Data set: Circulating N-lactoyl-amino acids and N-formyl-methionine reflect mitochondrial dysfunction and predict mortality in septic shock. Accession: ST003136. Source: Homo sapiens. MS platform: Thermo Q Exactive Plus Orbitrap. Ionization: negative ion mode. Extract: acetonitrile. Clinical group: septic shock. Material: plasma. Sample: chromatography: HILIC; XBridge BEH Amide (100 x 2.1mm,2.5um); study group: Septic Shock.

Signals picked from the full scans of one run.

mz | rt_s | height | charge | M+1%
173.093 | 302 | 2.2e5 | - | -
283.068 | 302 | 2.0e5 | - | -
349.108 | 302 | 1.7e5 | - | -
375.142 | 302 | 1.5e5 | - | -
340.071 | 302 | 1.4e5 | - | -
114.017 | 302 | 1.3e5 | - | -
306.087 | 302 | 1.3e5 | - | -
371.126 | 302 | 1.1e5 | - | -
296.135 | 303 | 5.7e5 | - | -
243.062 | 303 | 5.6e5 | 1 | 14
144.030 | 303 | 4.6e5 | - | -
326.088 | 303 | 4.4e5 | - | -
84.951 | 303 | 4.0e5 | - | -
383.135 | 303 | 3.9e5 | - | -
130.051 | 303 | 3.2e5 | - | -
264.088 | 303 | 1.8e5 | - | -
167.021 | 303 | 1.6e5 | - | -
264.073 | 303 | 1.5e5 | - | -
262.070 | 303 | 1.3e5 | - | -
98.949 | 303 | 1.2e5 | - | -
248.072 | 304 | 5.2e5 | - | -
259.013 | 304 | 5.1e5 | - | -
199.098 | 304 | 4.2e5 | - | -
272.098 | 304 | 3.4e5 | - | -
201.113 | 304 | 2.9e5 | - | -
185.057 | 304 | 2.9e5 | - | -
202.072 | 304 | 2.8e5 | - | -
175.025 | 304 | 2.5e5 | - | -
328.108 | 304 | 2.4e5 | - | -
353.159 | 304 | 2.3e5 | - | -
394.136 | 304 | 2.0e5 | - | -
145.039 | 304 | 1.8e5 | - | -
163.032 | 304 | 1.8e5 | - | -
309.110 | 304 | 1.8e5 | - | -
84.009 | 304 | 1.7e5 | - | -
100.041 | 304 | 1.5e5 | - | -
278.118 | 304 | 1.5e5 | - | -
255.072 | 304 | 1.5e5 | - | -
370.136 | 304 | 1.5e5 | - | -
156.996 | 304 | 9.8e4 | - | -
